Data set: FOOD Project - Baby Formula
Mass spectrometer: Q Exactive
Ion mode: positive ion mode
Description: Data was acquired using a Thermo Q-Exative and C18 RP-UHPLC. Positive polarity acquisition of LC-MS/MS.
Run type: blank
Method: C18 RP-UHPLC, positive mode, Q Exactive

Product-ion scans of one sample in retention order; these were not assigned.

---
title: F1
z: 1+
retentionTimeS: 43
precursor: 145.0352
mzs: [56.9652, 62.9294, 81.0144, 84.9598, 85.9631, 97.0077, 102.9702, 103.9556, 104.0085, 116.9660, 120.9808, 121.9661, 122.0192, 125.9863]
intensities: [0.02, 0.02, 0.01, 1.00, 0.02, 0.04, 0.22, 0.01, 0.01, 0.01, 0.09, 0.13, 0.64, 0.01]

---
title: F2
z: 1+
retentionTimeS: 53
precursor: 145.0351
mzs: [56.9652, 62.9293, 84.9598, 85.9631, 86.9559, 97.0076, 102.9702, 103.9557, 104.0087, 120.9807, 121.9661, 122.0192]
intensities: [0.03, 0.02, 1.00, 0.03, 0.01, 0.04, 0.20, 0.01, 0.01, 0.08, 0.11, 0.58]

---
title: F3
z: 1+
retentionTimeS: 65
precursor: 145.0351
mzs: [56.9653, 62.9293, 84.9598, 85.9632, 97.0076, 102.9702, 103.9555, 104.0081, 120.9808, 121.9661, 122.0192, 125.9863]
intensities: [0.03, 0.02, 1.00, 0.02, 0.04, 0.20, 0.01, 0.02, 0.08, 0.13, 0.68, 0.01]

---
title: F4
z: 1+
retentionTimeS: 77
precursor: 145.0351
mzs: [56.9652, 62.9295, 78.9973, 84.9598, 85.9631, 86.9559, 86.9640, 97.0076, 102.9702, 103.9553, 104.0088, 120.9808, 121.9661, 122.0192, 145.0354]
intensities: [0.04, 0.02, 0.01, 1.00, 0.02, 0.01, 0.01, 0.05, 0.21, 0.01, 0.01, 0.07, 0.13, 0.71, 0.01]

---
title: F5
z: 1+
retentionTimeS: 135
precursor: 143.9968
mzs: [56.9652, 70.0128, 79.0180, 81.0145, 84.9598, 88.0232, 97.0076, 102.9703, 120.0236, 120.9808, 121.9661, 122.0192, 143.9967]
intensities: [0.05, 0.04, 0.26, 0.01, 1.00, 0.13, 0.04, 0.21, 0.10, 0.08, 0.09, 0.27, 0.02]

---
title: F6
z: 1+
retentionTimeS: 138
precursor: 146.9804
mzs: [64.9276, 69.0338, 83.0128, 84.9597, 85.0285, 86.9558, 88.9526, 97.0077, 105.9538, 118.0650, 120.0236, 122.0194, 123.0223, 123.9644, 124.0149, 130.0077, 142.0251, 146.9811]
intensities: [0.17, 0.20, 0.03, 0.16, 0.04, 0.03, 0.25, 0.38, 0.10, 0.04, 0.13, 0.19, 0.09, 1.00, 0.80, 0.11, 0.08, 0.10]

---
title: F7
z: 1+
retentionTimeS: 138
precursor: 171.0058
mzs: [87.0440, 89.9398, 90.9031, 99.0033, 104.0086, 107.9503, 113.9633, 122.0192, 125.9611, 130.9664, 131.9295, 132.0035, 148.9770, 149.9405, 149.9604, 149.9787, 150.0142, 151.0173]
intensities: [0.04, 0.05, 0.03, 0.09, 0.02, 0.06, 0.03, 0.55, 0.08, 0.14, 0.06, 0.22, 0.33, 0.12, 0.05, 0.03, 1.00, 0.02]

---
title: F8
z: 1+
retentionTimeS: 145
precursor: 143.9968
mzs: [56.9653, 62.9293, 70.0129, 79.0181, 80.0160, 81.0144, 84.9598, 88.0232, 97.0076, 102.9703, 103.9555, 120.0237, 120.9809, 121.9662, 122.0193, 143.9970]
intensities: [0.07, 0.01, 0.06, 0.41, 0.01, 0.01, 1.00, 0.21, 0.04, 0.22, 0.01, 0.11, 0.09, 0.11, 0.32, 0.02]

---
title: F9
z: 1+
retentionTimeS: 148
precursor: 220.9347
mzs: [90.9767, 108.9458, 174.9856, 196.9399, 198.0007, 198.0177]
intensities: [1.00, 0.03, 0.20, 0.03, 0.13, 0.04]

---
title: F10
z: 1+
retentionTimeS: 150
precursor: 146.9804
mzs: [64.9276, 69.0338, 78.9971, 83.0130, 83.0493, 84.9599, 86.9557, 88.9526, 97.0078, 105.9540, 120.0234, 122.0191, 123.0225, 123.9644, 124.0150, 130.0081, 142.0257, 146.9810]
intensities: [0.15, 0.15, 0.03, 0.02, 0.03, 0.14, 0.02, 0.20, 0.25, 0.09, 0.08, 0.17, 0.08, 1.00, 0.62, 0.03, 0.09, 0.06]

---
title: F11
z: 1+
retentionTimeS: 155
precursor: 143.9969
mzs: [56.9653, 62.9294, 70.0129, 79.0181, 80.0161, 81.0145, 84.9599, 88.0233, 90.0194, 97.0077, 97.0285, 102.9703, 103.9556, 120.0237, 120.9809, 121.9662, 122.0193, 143.9974]
intensities: [0.09, 0.01, 0.09, 0.58, 0.01, 0.02, 1.00, 0.28, 0.01, 0.05, 0.02, 0.19, 0.01, 0.11, 0.08, 0.12, 0.35, 0.01]

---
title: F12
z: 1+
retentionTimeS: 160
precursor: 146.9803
mzs: [64.9277, 69.0338, 83.0131, 84.9598, 86.9557, 88.9527, 97.0077, 105.9537, 120.0238, 121.9665, 122.0193, 123.0151, 123.0229, 123.9645, 124.0150, 130.0081, 142.0256, 146.9807]
intensities: [0.14, 0.12, 0.03, 0.09, 0.02, 0.14, 0.19, 0.09, 0.06, 0.02, 0.13, 0.02, 0.05, 1.00, 0.54, 0.08, 0.08, 0.03]

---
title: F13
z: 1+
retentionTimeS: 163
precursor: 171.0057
mzs: [72.9375, 87.0442, 89.9399, 90.9033, 99.0034, 104.0087, 107.9503, 122.0193, 125.9611, 130.9665, 131.9298, 131.9745, 132.0036, 148.9771, 149.9405, 149.9613, 150.0143, 151.0177]
intensities: [0.02, 0.05, 0.04, 0.04, 0.11, 0.01, 0.05, 0.56, 0.06, 0.13, 0.05, 0.02, 0.22, 0.25, 0.10, 0.03, 1.00, 0.02]

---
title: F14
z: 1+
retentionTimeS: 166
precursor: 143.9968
mzs: [56.9653, 62.9294, 70.0129, 79.0181, 81.0145, 84.9598, 88.0232, 90.0195, 91.0278, 97.0076, 102.9703, 103.9556, 120.0236, 120.9809, 121.9661, 122.0192, 125.9863, 143.9966]
intensities: [0.11, 0.02, 0.13, 0.72, 0.03, 1.00, 0.37, 0.02, 0.02, 0.05, 0.21, 0.01, 0.12, 0.09, 0.16, 0.38, 0.01, 0.01]

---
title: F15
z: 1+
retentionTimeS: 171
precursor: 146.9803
mzs: [64.9276, 69.0338, 83.0131, 84.9599, 85.0286, 88.9527, 97.0077, 102.9702, 105.9536, 106.9631, 120.0235, 122.0192, 123.0226, 123.9644, 124.0150, 130.0080, 142.0259, 146.9810]
intensities: [0.15, 0.13, 0.02, 0.09, 0.02, 0.12, 0.17, 0.02, 0.09, 0.02, 0.03, 0.13, 0.06, 1.00, 0.57, 0.05, 0.07, 0.06]

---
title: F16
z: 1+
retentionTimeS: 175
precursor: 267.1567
mzs: [59.0497, 63.9349, 80.8978, 96.9948, 154.1208, 216.8905, 220.9067, 244.8855, 267.1566]
intensities: [0.30, 0.04, 0.05, 0.05, 0.05, 0.06, 0.09, 0.07, 1.00]

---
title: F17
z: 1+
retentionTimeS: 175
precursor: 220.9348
mzs: [64.0888, 90.9767, 140.1423, 174.9849, 198.0015, 198.0187]
intensities: [0.03, 1.00, 0.03, 0.20, 0.12, 0.05]

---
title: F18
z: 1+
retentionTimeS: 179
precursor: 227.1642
mzs: [55.9348, 84.9599, 90.9766, 109.1014, 111.0803, 123.0804, 123.9454, 127.1116, 128.9508, 143.9966, 144.9918, 146.9611, 151.1115, 162.0073, 163.0015, 163.9403, 181.9505, 186.9565]
intensities: [0.11, 0.49, 0.27, 0.56, 0.09, 0.11, 0.12, 0.12, 0.41, 0.21, 0.12, 0.27, 0.11, 0.47, 0.38, 1.00, 0.47, 0.36]

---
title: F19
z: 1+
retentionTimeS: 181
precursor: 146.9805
mzs: [64.9277, 69.0338, 83.0129, 84.9599, 85.0284, 88.9527, 92.0181, 97.0077, 105.9537, 118.0647, 120.0234, 122.0192, 123.0224, 123.9645, 124.0150, 130.0079, 142.0255, 146.9802]
intensities: [0.15, 0.12, 0.07, 0.12, 0.02, 0.10, 0.05, 0.16, 0.09, 0.02, 0.03, 0.14, 0.06, 1.00, 0.51, 0.06, 0.07, 0.03]

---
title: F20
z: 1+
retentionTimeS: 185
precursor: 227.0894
mzs: [55.9349, 84.9598, 90.9766, 102.9702, 105.9348, 123.0808, 128.9505, 135.9449, 143.9971, 144.9912, 146.9612, 158.0819, 162.0074, 163.0020, 163.9401, 180.0185, 181.9512, 186.9561]
intensities: [0.05, 0.75, 0.24, 0.15, 0.07, 0.05, 0.30, 0.06, 0.41, 0.07, 0.19, 0.08, 1.00, 0.44, 0.57, 0.07, 0.48, 0.23]

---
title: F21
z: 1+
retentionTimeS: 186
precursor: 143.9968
mzs: [56.9653, 62.9294, 70.0129, 79.0180, 80.0160, 81.0144, 84.9598, 88.0232, 90.0195, 91.0279, 97.0076, 97.0283, 102.9703, 103.9555, 120.0236, 120.9808, 121.9662, 122.0192]
intensities: [0.12, 0.03, 0.16, 1.00, 0.02, 0.04, 0.74, 0.48, 0.01, 0.01, 0.05, 0.01, 0.16, 0.02, 0.11, 0.06, 0.17, 0.39]

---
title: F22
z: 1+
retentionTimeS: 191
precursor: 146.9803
mzs: [64.9276, 64.9552, 69.0339, 83.0130, 83.0491, 84.9600, 85.0285, 88.9526, 92.0183, 97.0077, 105.9538, 120.0237, 122.0194, 123.0228, 123.9645, 124.0150, 142.0255, 146.9802]
intensities: [0.19, 0.02, 0.09, 0.09, 0.02, 0.09, 0.02, 0.08, 0.05, 0.11, 0.08, 0.03, 0.12, 0.06, 1.00, 0.49, 0.05, 0.05]

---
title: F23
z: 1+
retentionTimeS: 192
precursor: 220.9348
mzs: [56.0069, 90.9767, 174.9856, 175.0282, 198.0020, 198.0191]
intensities: [0.02, 1.00, 0.17, 0.04, 0.12, 0.04]

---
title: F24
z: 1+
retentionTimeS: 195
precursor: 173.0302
mzs: [87.0440, 89.9400, 90.9031, 97.0077, 99.0033, 107.9508, 109.1012, 122.0192, 125.9611, 130.9665, 131.9299, 132.0036, 148.9770, 149.9406, 150.0143]
intensities: [0.06, 0.03, 0.02, 0.02, 0.10, 0.03, 0.01, 0.56, 0.04, 0.07, 0.03, 0.22, 0.15, 0.07, 1.00]

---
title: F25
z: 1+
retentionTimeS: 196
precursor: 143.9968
mzs: [56.9653, 62.9294, 70.0129, 79.0181, 80.0160, 81.0145, 84.9598, 88.0232, 90.0197, 91.0278, 97.0077, 97.0284, 102.9703, 103.9558, 120.0237, 120.9808, 121.9662, 122.0193]
intensities: [0.12, 0.02, 0.16, 1.00, 0.02, 0.03, 0.56, 0.49, 0.01, 0.02, 0.03, 0.02, 0.11, 0.02, 0.08, 0.04, 0.14, 0.29]

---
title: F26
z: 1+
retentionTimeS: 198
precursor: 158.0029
mzs: [55.9349, 56.9653, 72.9376, 73.0286, 78.9973, 88.9686, 90.9476, 97.0077, 97.9915, 102.0914, 106.9920, 107.9502, 125.0026, 125.9611, 128.9508, 135.9454, 146.9614, 153.9559]
intensities: [0.26, 0.08, 0.04, 0.04, 0.07, 0.06, 0.05, 0.37, 0.03, 0.04, 0.44, 0.06, 1.00, 0.08, 0.28, 0.15, 0.22, 0.10]

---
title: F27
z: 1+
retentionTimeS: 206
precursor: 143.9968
mzs: [56.9653, 62.9294, 70.0128, 79.0180, 80.0160, 81.0144, 84.9598, 88.0232, 90.0196, 91.0279, 97.0076, 97.0283, 102.9702, 103.9556, 120.0236, 120.9808, 121.9662, 122.0192]
intensities: [0.11, 0.03, 0.16, 1.00, 0.02, 0.03, 0.54, 0.48, 0.02, 0.02, 0.03, 0.02, 0.12, 0.02, 0.08, 0.04, 0.20, 0.29]

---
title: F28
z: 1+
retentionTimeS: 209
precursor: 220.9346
mzs: [90.9766, 153.9811, 156.9746, 157.9747, 161.0962, 174.9841, 198.0008, 198.0180, 202.0630]
intensities: [1.00, 0.03, 0.03, 0.04, 0.04, 0.23, 0.13, 0.05, 0.03]

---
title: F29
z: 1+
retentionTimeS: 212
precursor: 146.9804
mzs: [64.9276, 64.9550, 69.0339, 83.0131, 83.0492, 84.9597, 88.9527, 92.0182, 97.0077, 105.9539, 120.0235, 121.9659, 122.0195, 123.0229, 123.9644, 124.0150, 142.0257, 146.9807]
intensities: [0.14, 0.01, 0.06, 0.06, 0.02, 0.07, 0.05, 0.04, 0.07, 0.10, 0.01, 0.02, 0.07, 0.03, 1.00, 0.39, 0.04, 0.02]

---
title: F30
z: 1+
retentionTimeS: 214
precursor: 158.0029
mzs: [55.9349, 56.9653, 73.0287, 78.9973, 87.0441, 88.9686, 90.9476, 97.0077, 97.9913, 102.0913, 106.9920, 107.9505, 125.0026, 125.9611, 128.9508, 135.9454, 146.9614, 153.9561]
intensities: [0.23, 0.10, 0.07, 0.05, 0.04, 0.06, 0.05, 0.41, 0.05, 0.04, 0.45, 0.05, 1.00, 0.05, 0.25, 0.13, 0.19, 0.09]

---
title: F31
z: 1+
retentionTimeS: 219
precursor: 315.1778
mzs: [61.9547, 84.9601, 105.0331, 149.0599, 214.9166, 232.9284, 250.9387, 315.1775]
intensities: [0.02, 0.04, 0.04, 0.45, 0.04, 0.29, 0.14, 1.00]

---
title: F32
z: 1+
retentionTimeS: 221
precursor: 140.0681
mzs: [56.9652, 58.9611, 74.0967, 75.0999, 80.9452, 97.0284, 97.9913, 98.9843, 100.0243, 113.9638, 114.0889, 116.0022, 116.9657, 116.9717, 140.0682]
intensities: [0.73, 0.01, 0.61, 0.02, 0.03, 0.03, 0.04, 0.03, 0.01, 0.01, 0.06, 0.02, 0.17, 0.02, 1.00]

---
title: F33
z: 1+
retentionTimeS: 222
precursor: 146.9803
mzs: [64.9276, 69.0337, 83.0131, 84.9599, 88.9526, 92.0181, 97.0078, 105.9537, 120.0233, 121.9661, 122.0192, 122.9697, 123.0227, 123.9644, 124.0149, 124.9681, 142.0256, 146.9803]
intensities: [0.12, 0.05, 0.06, 0.06, 0.05, 0.04, 0.05, 0.09, 0.02, 0.01, 0.08, 0.01, 0.04, 1.00, 0.31, 0.03, 0.06, 0.03]

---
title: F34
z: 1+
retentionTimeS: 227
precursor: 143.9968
mzs: [56.9653, 62.9294, 70.0128, 79.0180, 80.0160, 81.0144, 84.9598, 88.0232, 90.0196, 91.0278, 97.0077, 97.0282, 102.9703, 103.9557, 120.0236, 120.9808, 121.9661, 122.0192]
intensities: [0.10, 0.03, 0.17, 1.00, 0.02, 0.03, 0.34, 0.46, 0.02, 0.02, 0.02, 0.01, 0.08, 0.02, 0.04, 0.03, 0.17, 0.23]

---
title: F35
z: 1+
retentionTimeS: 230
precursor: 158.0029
mzs: [55.9349, 56.9652, 72.9374, 73.0285, 78.9971, 87.0442, 88.9685, 90.9474, 97.0076, 97.9915, 102.0913, 106.9920, 125.0025, 125.9608, 128.9508, 135.9454, 146.9615, 153.9557]
intensities: [0.21, 0.11, 0.05, 0.05, 0.07, 0.05, 0.05, 0.05, 0.41, 0.04, 0.05, 0.43, 1.00, 0.05, 0.28, 0.12, 0.16, 0.07]

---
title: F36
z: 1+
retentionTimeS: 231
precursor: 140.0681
mzs: [56.9653, 58.9613, 74.0967, 75.0999, 80.9451, 95.0855, 97.0283, 97.9913, 98.9841, 100.0243, 111.9683, 113.9634, 114.0890, 116.0019, 116.9656, 116.9719, 140.0682]
intensities: [0.70, 0.01, 0.61, 0.02, 0.02, 0.01, 0.02, 0.04, 0.02, 0.01, 0.01, 0.02, 0.05, 0.03, 0.13, 0.02, 1.00]

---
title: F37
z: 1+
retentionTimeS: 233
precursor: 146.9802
mzs: [64.9275, 69.0336, 83.0130, 84.9597, 88.9526, 92.0181, 97.0076, 102.9893, 104.9077, 105.9540, 118.0650, 121.9659, 122.0193, 123.0227, 123.9644, 124.0150, 142.0258, 146.9802]
intensities: [0.16, 0.05, 0.08, 0.04, 0.04, 0.04, 0.04, 0.01, 0.01, 0.07, 0.01, 0.03, 0.06, 0.02, 1.00, 0.32, 0.03, 0.03]

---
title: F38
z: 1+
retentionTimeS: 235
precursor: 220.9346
mzs: [72.0622, 90.9766, 161.0600, 165.8421, 174.9855, 175.0381, 193.0498, 198.0016]
intensities: [0.03, 1.00, 0.03, 0.03, 0.23, 0.03, 0.03, 0.05]

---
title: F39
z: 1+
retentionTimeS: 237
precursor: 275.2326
mzs: [55.9454, 58.9612, 84.9599, 99.9870, 117.9973, 134.1641, 184.9849, 210.9508, 211.9841, 212.1649, 228.9616, 229.9271, 229.9941]
intensities: [0.05, 0.07, 0.25, 0.26, 0.14, 0.06, 0.06, 0.64, 0.23, 1.00, 0.23, 0.06, 0.07]

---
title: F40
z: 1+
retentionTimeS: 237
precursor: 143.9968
mzs: [56.9652, 62.9294, 70.0128, 79.0180, 80.0160, 81.0144, 84.9598, 88.0232, 90.0194, 91.0279, 97.0076, 97.0283, 102.9702, 103.9554, 120.0236, 120.9807, 121.9661, 122.0192]
intensities: [0.11, 0.02, 0.17, 1.00, 0.02, 0.03, 0.28, 0.48, 0.01, 0.01, 0.02, 0.01, 0.06, 0.01, 0.04, 0.02, 0.17, 0.19]

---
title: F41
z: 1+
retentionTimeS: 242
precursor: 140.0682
mzs: [56.9653, 58.9612, 74.0967, 74.9757, 75.1000, 80.9453, 97.0283, 97.9914, 98.9841, 100.0244, 113.9638, 114.0890, 116.0018, 116.9655, 116.9722, 140.0682]
intensities: [0.70, 0.01, 0.59, 0.01, 0.01, 0.02, 0.01, 0.05, 0.03, 0.02, 0.02, 0.05, 0.02, 0.11, 0.02, 1.00]

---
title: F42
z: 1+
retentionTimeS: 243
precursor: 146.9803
mzs: [64.9276, 69.0339, 83.0130, 84.9601, 88.9527, 92.0181, 97.0077, 105.9538, 118.0650, 121.9662, 122.0191, 122.9698, 123.0230, 123.9644, 124.0149, 142.0257, 146.9808]
intensities: [0.16, 0.02, 0.04, 0.04, 0.03, 0.04, 0.03, 0.06, 0.01, 0.01, 0.06, 0.01, 0.04, 1.00, 0.28, 0.04, 0.04]

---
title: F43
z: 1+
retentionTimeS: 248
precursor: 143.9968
mzs: [56.9653, 62.9294, 70.0129, 79.0181, 80.0160, 81.0145, 84.9598, 88.0232, 90.0195, 91.0278, 97.0078, 97.0284, 102.9703, 103.9556, 120.0237, 120.9809, 121.9662, 122.0193]
intensities: [0.11, 0.02, 0.17, 1.00, 0.02, 0.03, 0.25, 0.45, 0.01, 0.01, 0.01, 0.01, 0.05, 0.02, 0.03, 0.02, 0.18, 0.17]

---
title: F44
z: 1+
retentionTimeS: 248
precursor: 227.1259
mzs: [84.9598, 90.9768, 102.9704, 105.9349, 128.9509, 143.9970, 144.9923, 146.9618, 158.0812, 162.0076, 162.9672, 163.0021, 163.9400, 180.0176, 181.9501, 186.9577, 209.1534, 227.1256]
intensities: [0.95, 0.30, 0.16, 0.05, 0.17, 0.40, 0.06, 0.07, 0.06, 1.00, 0.05, 0.47, 0.40, 0.06, 0.24, 0.12, 0.23, 0.31]

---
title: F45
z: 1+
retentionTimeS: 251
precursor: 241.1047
mzs: [63.8961, 87.0442, 131.9745, 158.0807, 159.9698, 172.0965, 177.9794, 199.9959, 218.0081, 241.1048]
intensities: [0.03, 0.33, 0.08, 0.08, 0.14, 0.28, 0.16, 0.08, 0.07, 1.00]

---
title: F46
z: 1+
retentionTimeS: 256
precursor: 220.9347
mzs: [90.9767, 137.9044, 151.9138, 157.9731, 162.1388, 174.9853, 198.0012]
intensities: [1.00, 0.02, 0.02, 0.03, 0.02, 0.22, 0.12]

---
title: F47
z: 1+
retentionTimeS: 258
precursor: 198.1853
mzs: [55.9349, 70.9583, 74.0967, 88.9685, 97.0076, 100.0758, 106.9919, 107.9506, 125.0026, 125.9610, 128.9508, 135.9455, 146.9614, 153.9559, 158.0031, 158.9615, 176.0136, 176.9700]
intensities: [0.15, 0.06, 0.21, 0.23, 0.09, 0.07, 0.22, 0.10, 0.58, 0.13, 1.00, 0.32, 0.70, 0.22, 0.28, 0.34, 0.18, 0.13]

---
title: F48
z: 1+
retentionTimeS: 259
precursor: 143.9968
mzs: [56.9652, 62.9294, 70.0128, 79.0180, 80.0160, 81.0144, 84.9598, 88.0232, 90.0196, 91.0279, 97.0076, 97.0284, 102.9702, 103.9555, 120.0236, 120.9808, 121.9661, 122.0192]
intensities: [0.11, 0.02, 0.18, 1.00, 0.02, 0.03, 0.21, 0.48, 0.01, 0.01, 0.01, 0.02, 0.04, 0.02, 0.03, 0.02, 0.17, 0.16]

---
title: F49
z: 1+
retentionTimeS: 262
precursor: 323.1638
mzs: [62.8846, 99.9544, 232.9285, 282.1371, 282.9047, 300.1478, 301.1494, 318.1596]
intensities: [0.03, 0.03, 0.07, 0.31, 0.04, 1.00, 0.04, 0.25]

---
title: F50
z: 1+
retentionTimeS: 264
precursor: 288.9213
mzs: [57.0703, 61.9052, 84.9597, 90.9767, 92.9386, 98.9438, 169.0602, 220.9344, 224.8958, 226.1799, 237.9074, 242.9064]
intensities: [0.03, 0.03, 0.03, 1.00, 0.04, 0.03, 0.03, 0.20, 0.04, 0.16, 0.07, 0.04]

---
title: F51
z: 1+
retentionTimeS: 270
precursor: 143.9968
mzs: [56.9653, 62.9294, 70.0129, 79.0181, 80.0160, 81.0145, 84.9598, 88.0232, 90.0194, 91.0280, 97.0076, 97.0284, 102.9703, 103.9556, 120.0237, 120.9810, 121.9662, 122.0193]
intensities: [0.12, 0.02, 0.17, 1.00, 0.02, 0.03, 0.18, 0.45, 0.01, 0.02, 0.01, 0.02, 0.04, 0.02, 0.02, 0.01, 0.17, 0.14]

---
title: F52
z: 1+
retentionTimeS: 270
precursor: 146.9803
mzs: [64.9276, 69.0337, 83.0130, 84.9599, 88.9526, 92.0180, 97.0076, 102.9890, 105.9538, 121.9660, 122.0194, 122.9699, 123.0225, 123.9645, 124.0149, 142.0252, 146.9806]
intensities: [0.14, 0.04, 0.07, 0.04, 0.01, 0.03, 0.01, 0.02, 0.08, 0.01, 0.04, 0.02, 0.01, 1.00, 0.26, 0.05, 0.05]

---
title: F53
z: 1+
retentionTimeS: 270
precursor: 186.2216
mzs: [55.9349, 84.9599, 88.0216, 90.9476, 98.9867, 102.9698, 105.9348, 116.9971, 118.9673, 119.9754, 123.9455, 132.9565, 135.0077, 144.9922, 163.0020, 163.9403, 181.9512, 186.2218]
intensities: [0.17, 0.79, 0.15, 0.10, 0.14, 0.18, 0.10, 0.16, 0.11, 0.12, 0.06, 0.13, 0.17, 0.12, 0.29, 0.23, 0.12, 1.00]

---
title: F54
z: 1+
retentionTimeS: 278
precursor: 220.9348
mzs: [57.0700, 70.0912, 90.9767, 111.0115, 131.8781, 134.9103, 174.9857, 191.1755, 198.0005]
intensities: [0.03, 0.02, 1.00, 0.03, 0.03, 0.03, 0.14, 0.03, 0.10]

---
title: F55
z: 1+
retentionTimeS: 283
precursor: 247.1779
mzs: [87.0440, 124.0868, 125.0903, 127.0389, 142.0995, 145.0493, 220.9282, 247.1783]
intensities: [0.03, 1.00, 0.03, 0.19, 0.02, 0.04, 0.03, 0.65]

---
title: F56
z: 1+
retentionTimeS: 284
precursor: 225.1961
mzs: [84.9597, 101.9498, 102.9702, 113.9634, 114.9563, 116.0021, 119.9604, 124.1118, 134.0120, 143.9967, 158.0813, 160.9864, 161.9696, 162.0073, 180.0176, 180.1746, 201.9729, 208.1698]
intensities: [0.60, 0.11, 0.11, 0.06, 0.05, 0.06, 0.08, 0.07, 0.03, 0.47, 0.09, 0.11, 0.12, 1.00, 0.09, 0.47, 0.05, 0.06]

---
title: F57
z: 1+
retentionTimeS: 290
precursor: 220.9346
mzs: [90.9766, 95.0639, 174.9853, 198.0012]
intensities: [1.00, 0.03, 0.14, 0.06]

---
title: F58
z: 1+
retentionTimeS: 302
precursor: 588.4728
mzs: [124.8897, 218.2718, 487.4364, 571.4473, 588.4733]
intensities: [0.08, 0.06, 0.08, 0.13, 1.00]

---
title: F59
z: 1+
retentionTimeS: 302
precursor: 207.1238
mzs: [56.9653, 84.9598, 85.9631, 102.9702, 120.9808, 125.9862, 126.9894, 143.9968, 145.0008, 149.0597, 162.0075, 193.1226]
intensities: [0.02, 1.00, 0.03, 0.19, 0.06, 0.17, 0.02, 0.35, 0.05, 0.03, 0.03, 0.02]

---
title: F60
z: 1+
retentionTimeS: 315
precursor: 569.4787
mzs: [161.8604, 291.2855, 347.2973, 488.3668, 552.4507, 569.4786]
intensities: [0.03, 0.03, 0.03, 0.03, 0.17, 1.00]

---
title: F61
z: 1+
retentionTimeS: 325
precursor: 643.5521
mzs: [56.0242, 135.8909, 154.0844, 281.1304, 484.9893, 608.5208, 609.5005, 623.8124, 626.5237, 627.5302, 643.5519]
intensities: [0.01, 0.01, 0.01, 0.01, 0.01, 0.02, 0.05, 0.01, 0.17, 0.02, 1.00]

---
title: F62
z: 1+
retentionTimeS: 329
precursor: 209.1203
mzs: [81.0004, 84.9598, 85.9630, 96.9952, 102.9702, 115.0056, 120.0115, 120.9809, 125.0265, 125.9862, 126.9895, 143.9968, 145.0007, 149.0600, 153.0577, 162.0072, 167.0129]
intensities: [0.02, 1.00, 0.04, 0.46, 0.18, 0.05, 0.01, 0.08, 0.06, 0.16, 0.02, 0.32, 0.05, 0.02, 0.03, 0.03, 0.02]

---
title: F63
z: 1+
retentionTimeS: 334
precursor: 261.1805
mzs: [67.9758, 70.0654, 86.0602, 90.9766, 121.0008, 128.1069, 136.0765, 160.1448, 174.9714, 185.1771, 210.1617, 261.1842]
intensities: [0.04, 0.05, 0.04, 1.00, 0.03, 0.04, 0.04, 0.03, 0.04, 0.05, 0.03, 0.16]

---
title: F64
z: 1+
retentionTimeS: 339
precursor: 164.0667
mzs: [69.0338, 80.9451, 82.0140, 100.0244, 105.0334, 107.0603, 113.9638, 116.9660, 118.0347, 123.0402, 131.9739, 139.9822, 140.0302, 140.9820, 141.9787, 142.0248, 148.0862, 162.0623]
intensities: [0.05, 0.04, 0.14, 1.00, 0.14, 0.06, 0.15, 0.08, 0.31, 0.06, 0.05, 0.55, 0.36, 0.07, 0.06, 0.07, 0.09, 0.05]

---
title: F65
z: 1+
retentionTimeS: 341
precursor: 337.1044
mzs: [58.9733, 80.9480, 135.0990, 140.0682, 190.2245, 232.9286, 250.9411, 260.1980, 296.7571, 317.2692, 337.1037]
intensities: [0.06, 0.26, 0.07, 0.08, 0.07, 0.27, 0.10, 0.08, 0.11, 0.07, 1.00]

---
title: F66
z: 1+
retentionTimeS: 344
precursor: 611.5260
mzs: [211.1889, 335.0694, 458.5212, 492.1385, 550.1025, 594.5012, 611.5256]
intensities: [0.02, 0.02, 0.03, 0.02, 0.02, 0.22, 1.00]

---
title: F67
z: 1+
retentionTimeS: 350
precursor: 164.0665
mzs: [59.0179, 69.0338, 72.9374, 80.9452, 82.0141, 100.0243, 105.0335, 113.9638, 116.9663, 118.0347, 131.9746, 139.9826, 140.0298, 141.9797, 142.0258, 148.0868]
intensities: [0.03, 0.06, 0.05, 0.05, 0.16, 1.00, 0.08, 0.22, 0.15, 0.37, 0.08, 0.38, 0.32, 0.05, 0.07, 0.15]

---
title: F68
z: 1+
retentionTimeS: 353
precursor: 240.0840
mzs: [60.0449, 86.0601, 87.0442, 89.0599, 90.9764, 143.0401, 158.0813, 172.0968, 196.2203, 240.0846]
intensities: [0.02, 0.04, 0.73, 0.03, 0.03, 0.03, 0.28, 1.00, 0.03, 0.16]

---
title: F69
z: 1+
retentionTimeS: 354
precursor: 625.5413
mzs: [68.9585, 102.0912, 241.2305, 245.0530, 248.9777, 330.9762, 590.5096, 608.5157, 609.5170, 625.5414]
intensities: [0.01, 0.01, 0.01, 0.01, 0.01, 0.01, 0.02, 0.14, 0.02, 1.00]

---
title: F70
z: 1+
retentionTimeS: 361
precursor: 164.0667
mzs: [69.0338, 72.9374, 82.0139, 100.0243, 101.0254, 105.0334, 107.0605, 113.9635, 116.9659, 118.0350, 123.0403, 124.0867, 131.9736, 137.0966, 139.9823, 140.0300, 141.9790, 148.0865]
intensities: [0.08, 0.04, 0.08, 1.00, 0.06, 0.13, 0.07, 0.20, 0.16, 0.37, 0.06, 0.06, 0.08, 0.05, 0.33, 0.21, 0.04, 0.18]

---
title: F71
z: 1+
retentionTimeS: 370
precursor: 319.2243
mzs: [80.9480, 113.0594, 165.1170, 169.1001, 297.1786, 319.2233]
intensities: [0.23, 0.17, 0.04, 0.04, 0.04, 1.00]

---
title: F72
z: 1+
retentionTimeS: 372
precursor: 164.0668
mzs: [55.9934, 69.0340, 72.9374, 82.0142, 100.0243, 101.0253, 105.0336, 107.0606, 113.9637, 116.9659, 118.0348, 131.9741, 139.9822, 140.0297, 140.9819, 142.0258, 148.0872]
intensities: [0.03, 0.08, 0.04, 0.07, 1.00, 0.05, 0.06, 0.14, 0.18, 0.10, 0.37, 0.08, 0.35, 0.20, 0.08, 0.07, 0.09]

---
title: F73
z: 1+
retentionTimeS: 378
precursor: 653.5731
mzs: [92.9594, 94.9871, 458.2462, 636.5442, 653.5721]
intensities: [0.03, 0.03, 0.03, 0.13, 1.00]

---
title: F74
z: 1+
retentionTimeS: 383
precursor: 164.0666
mzs: [69.0340, 82.0138, 84.9604, 100.0244, 105.0337, 107.0605, 107.9696, 113.9639, 116.9661, 118.0348, 131.9747, 139.9823, 140.0297, 142.0258, 148.0865]
intensities: [0.12, 0.20, 0.05, 1.00, 0.27, 0.11, 0.06, 0.29, 0.06, 0.46, 0.07, 0.29, 0.10, 0.08, 0.10]
